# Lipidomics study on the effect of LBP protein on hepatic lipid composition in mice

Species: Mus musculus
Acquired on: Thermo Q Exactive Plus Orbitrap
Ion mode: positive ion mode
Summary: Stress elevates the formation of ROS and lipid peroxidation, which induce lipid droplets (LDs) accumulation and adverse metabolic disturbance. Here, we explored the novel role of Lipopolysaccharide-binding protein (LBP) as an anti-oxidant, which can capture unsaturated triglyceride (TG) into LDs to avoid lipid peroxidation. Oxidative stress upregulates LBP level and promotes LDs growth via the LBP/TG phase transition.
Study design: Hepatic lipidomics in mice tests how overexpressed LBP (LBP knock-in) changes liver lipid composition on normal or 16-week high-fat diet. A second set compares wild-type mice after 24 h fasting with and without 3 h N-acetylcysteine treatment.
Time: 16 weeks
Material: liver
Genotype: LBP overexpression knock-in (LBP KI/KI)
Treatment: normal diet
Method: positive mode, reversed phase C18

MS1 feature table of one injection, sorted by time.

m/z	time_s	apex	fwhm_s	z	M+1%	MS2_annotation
568.342	94	2.0e7	12	1	34	LPC 22:6, C30H50NO7P [M+H]+
590.324	97	2.7e6	12	1	31
582.298	98	8.2e6	12	1	35
532.282	98	3.7e6	12	1	26
544.342	99	2.7e7	12	1	32	LPC 20:4, C28H50NO7P [M+H]+
494.326	99	1.2e7	10	1	27
526.295	99	8.4e6	12	1	32	LPE 22:6, C27H44NO7P [M+H]+
566.324	99	4.0e6	12	1	32
520.342	102	4.9e7	13	1	29	LPC 18:2, C26H50NO7P [M+H]+
558.298	102	1.3e7	12	1	30
542.324	102	7.9e6	12	1	30
502.295	103	8.5e6	12	1	27
478.295	107	2.5e6	15	1	25
546.358	110	3.0e6	14	1	30	LPC 20:3, C28H52NO7P [M+H]+
496.342	124	2.5e8	11	1	27
518.324	124	3.5e7	12	1	28
534.298	124	1.8e7	12	1	27
1013.659	124	6.1e6	9	1	55	C48H100N2NaO14P2+
991.677	124	2.6e6	8	1	50	C48H101N2O14P2+
522.358	129	3.5e7	12	1	30	LPC 18:1, C26H52NO7P [M+H]+
454.295	130	1.8e7	12	1	24	LPE 16:0, C21H44NO7P [M+H]+
544.340	130	6.7e6	13	1	30
560.314	130	2.9e6	13	1	32
476.277	130	2.1e6	12	1	26
480.311	137	1.0e7	11	1	25	LPE 18:1, C23H46NO7P [M+H]+
601.338	137	4.4e6	11	1	30
583.327	137	4.3e6	12	1	30
510.358	145	2.2e6	12	1	27
546.356	174	7.8e6	11	1	30
524.374	176	5.6e7	11	1	29	LPC 18:0, C26H54NO7P [M+H]+
482.326	184	1.7e7	12	1	27
504.308	185	2.6e6	12	1	28
282.280	192	1.1e7	19	1	20
804.558	443	2.6e6	8	1	52	C46H78NO8P [M+H]+
778.542	450	3.3e6	7	1	52	C44H76NO8P [M+H]+
780.557	454	5.5e6	7	1	49
854.573	457	4.5e6	7	1	58	PC 42:10, C50H80NO8P [M+H]+
804.557	458	2.0e7	7	1	51	C46H78NO8P [M+H]+
826.539	458	2.9e6	7	1	57	C46H78NO8P [M+Na]+
512.506	464	4.7e6	7	1	33
808.516	465	7.8e6	8	1	49	PS 38:6, C44H74NO10P [M+H]+
876.804	468	2.4e6	6	1	59	TG 52:2, C55H102O6 [M+NH4]+
754.541	470	5.0e6	7	1	45
830.573	474	3.5e7	7	1	55
876.563	474	2.1e7	7	1	51
599.506	474	1.4e7	7	1	42
881.518	474	7.7e6	7	1	51
859.536	474	7.0e6	7	1	49
780.557	478	4.5e7	7	1	48	C44H78NO8P [M+H]+
762.510	478	1.3e7	7	1	46	PE 38:7, C43H72NO8P [M+H]+
802.539	478	7.8e6	6	1	51	C44H78NO8P [M+Na]+
902.579	479	9.6e6	7	1	53	PI 38:5, C47H81O13P [M+NH4]+
625.522	479	5.6e6	7	1	45
907.534	479	3.9e6	7	1	56
885.552	479	2.9e6	7	1	58	C47H81O13P [M+H]+
730.542	481	1.9e7	7	1	42	C40H77NO8P+
804.556	481	4.4e6	7	1	53	PC 38:7, C46H78NO8P [M+H]+
752.524	481	2.7e6	7	1	43
852.563	483	8.0e6	7	1	48	PI 34:2, C43H79O13P [M+NH4]+
575.506	483	7.3e6	6	1	40
784.516	483	5.5e6	10	1	45	PS 36:4, C42H74NO10P [M+H]+
857.519	483	4.8e6	6	1	49
835.537	483	3.2e6	7	1	54
792.557	486	4.5e6	7	1	50	C45H79NO8P+
878.579	489	4.1e6	7	1	54
601.522	489	3.1e6	7	1	43	C39H69O4+
794.513	489	2.3e6	7	1	46
756.557	490	9.4e7	7	1	47
778.539	490	1.5e7	7	1	45
806.573	492	7.8e7	7	1	52	C46H81NO8P+
828.555	492	1.3e7	7	1	50	C46H80NO8P [M+Na]+
788.525	492	4.6e6	8	1	49	PE 40:8, C45H74NO8P [M+H]+
844.528	492	2.4e6	7	1	47
689.563	492	2.2e6	7	1	36
780.557	495	4.7e7	7	1	50	C44H78NO8P [M+H]+
802.539	495	8.2e6	6	1	52	C44H78NO8P [M+Na]+
738.511	496	9.9e6	7	1	45	PE 36:5, C41H72NO8P [M+H]+
878.579	501	2.3e6	7	1	50	PI 36:3, C45H81O13P [M+NH4]+
782.573	504	9.3e7	6	1	50
804.555	504	1.6e7	6	1	50
872.543	504	2.3e6	6	1	53
768.558	506	5.6e6	7	1	48
714.511	509	5.1e6	7	1	41	PE 34:3, C39H72NO8P [M+H]+
832.589	510	2.9e6	7	1	52	PC 40:7, C48H82NO8P [M+H]+
764.526	511	4.9e6	8	1	47	PE 38:6, C43H74NO8P [M+H]+
794.573	513	2.6e6	11	1	49	C45H81NO8P+
876.804	514	6.5e6	6	1	57	TG 52:2, C55H102O6 [M+NH4]+
874.790	514	5.5e6	6	1	63
738.511	514	4.8e6	7	1	45	PE 36:5, C41H72NO8P [M+H]+
756.557	515	4.3e7	8	1	46	C42H78NO8P [M+H]+
778.539	515	7.9e6	7	1	49
744.557	518	1.5e7	7	1	42	C41H78NO8P [M+H]+
766.538	518	2.6e6	7	1	42
896.542	520	5.6e6	11	1	54
828.554	521	6.2e7	9	1	51	C46H80NO8P [M+Na]+
844.528	521	6.8e6	11	1	53
829.057	521	5.4e6	8	1	23
806.573	522	1.4e9	5	1	51	C46H81NO8P+
1612.136	522	3.9e7	5	1	104
201.640	522	1.5e7	6	2	14
201.646	522	9.9e6	5	2	12
201.891	522	7.7e6	6	-	-
1634.119	522	6.9e6	7	1	129
201.897	522	5.1e6	5	-	-
1231.336	522	4.6e6	5	2	126
1634.619	522	3.0e6	5	2	297
817.561	522	2.7e6	7	2	92
928.593	523	5.3e6	6	1	53	PI 40:6, C49H83O13P [M+NH4]+
740.526	523	4.2e6	8	-	-	PE 36:4, C41H74NO8P [M+H]+
651.539	523	2.9e6	6	1	39	C43H72O5 [M+H-H2O]+
876.803	523	2.3e6	9	-	-	TG 52:2, C55H102O6 [M+NH4]+
770.573	525	7.5e6	14	1	52	C43H81NO8P+
832.588	529	2.1e8	8	1	53	C48H82NO8P [M+H]+
854.570	529	2.8e7	6	1	54	C48H82NO8P [M+Na]+
870.544	529	2.7e6	6	1	56	C48H82KNO8P+
208.144	529	2.3e6	8	2	16
703.578	530	1.8e8	6	1	44
725.560	530	2.1e7	6	1	46
369.353	530	3.2e6	9	1	32	C27H45+
741.530	530	2.3e6	13	1	40
728.523	530	2.3e6	6	1	44
706.541	531	1.9e7	6	1	41	PC 30:0, C38H76NO8P [M+H]+
836.547	532	7.1e7	6	1	53	PS 40:6, C46H78NO10P [M+H]+
876.804	532	3.8e6	5	1	56	TG 52:2, C55H102O6 [M+NH4]+
874.789	532	3.5e6	5	-	-
752.526	532	2.3e6	6	1	49	PE 37:5, C42H74NO8P [M+H]+
858.529	534	6.7e6	8	1	53	C46H78NO10P [M+Na]+
792.557	534	4.3e6	7	1	49
577.521	535	2.3e6	8	1	44	C37H69O4+
754.539	538	1.7e7	5	1	46
536.167	538	8.5e6	5	1	44
858.603	538	4.8e6	7	1	51
732.557	539	2.5e8	5	1	45
805.558	539	8.9e6	13	-	-
786.507	539	8.6e6	5	1	47
909.550	539	4.9e6	11	1	48
1496.072	539	2.9e6	5	-	-
820.529	539	2.1e6	13	1	44
1528.043	540	1.1e7	6	1	90
1514.120	540	1.0e7	5	1	73
932.625	540	3.0e6	8	1	41
782.572	542	2.2e9	6	1	50
764.526	542	3.7e8	6	1	45	PE 38:6, C43H74NO8P [M+H]+
904.594	542	1.1e8	6	1	59
627.538	542	8.2e7	6	1	46
1564.136	542	5.1e7	6	1	103
887.568	542	4.1e7	6	1	51
1546.089	542	2.5e7	5	1	94
1651.085	542	9.4e6	6	1	101
1669.131	542	4.4e6	6	1	91
623.506	542	2.3e6	6	-	-	C41H68O5 [M+H-H2O]+
341.306	542	2.2e6	8	-	-
301.541	543	2.8e6	6	-	-
1590.152	544	8.5e6	5	1	102
1540.134	544	3.8e6	5	1	90
1572.105	544	3.2e6	6	1	76
804.554	545	1.8e7	13	-	-
808.588	547	2.9e8	8	1	52
820.588	547	7.8e6	8	1	57	C47H82NO8P [M+H]+
466.537	547	5.7e6	6	1	38
202.144	547	3.0e6	8	-	-
924.274	547	2.3e6	5	1	64
790.541	548	7.1e7	6	1	48
830.570	548	2.4e7	5	1	46
846.545	548	2.6e6	5	1	55
540.537	550	4.0e6	6	-	-
766.564	550	3.9e6	6	-	-
577.522	550	3.9e6	7	1	41	C37H69O4+
603.538	552	9.3e6	6	1	37	C39H71O4+
880.595	552	9.3e6	6	1	56	PI 36:2, C45H83O13P [M+NH4]+
1566.152	552	4.1e6	5	1	103
796.529	552	3.2e6	12	-	-
1516.137	553	1.3e8	6	1	93
780.555	553	4.5e7	11	-	-	C42H80NNaO8P+
812.547	553	3.0e7	9	1	48
863.569	553	4.0e6	6	1	45
769.564	553	3.9e6	7	2	86
1570.110	553	3.7e6	5	1	75
758.937	553	3.1e6	5	1	49
1159.338	553	2.8e6	7	2	129
781.057	553	2.3e6	8	-	-
1543.599	553	2.3e6	6	1	75
758.573	554	3.0e9	7	1	47	C42H81NO8P+
301.545	554	5.5e6	10	-	-
758.188	554	3.1e6	5	-	-
1538.120	555	7.6e6	7	1	93
1527.124	555	2.3e6	8	2	140
781.558	556	2.2e7	11	-	-
1542.154	556	1.0e7	6	1	113
834.604	556	8.8e6	6	1	51	PC 40:6, C48H84NO8P [M+H]+
848.544	556	2.1e6	12	-	-
820.588	558	1.4e7	6	1	54	C47H82NO8P [M+H]+
705.593	559	4.2e6	6	1	38	C39H82N2O6P+
1568.169	559	3.3e6	6	1	86
690.510	559	2.3e6	6	1	50
784.588	560	3.9e8	8	1	48
806.571	560	2.8e7	8	1	52
822.544	560	3.2e6	7	1	44
1498.088	560	2.2e6	5	1	66
740.526	562	1.6e8	5	1	46	PE 36:4, C41H74NO8P [M+H]+
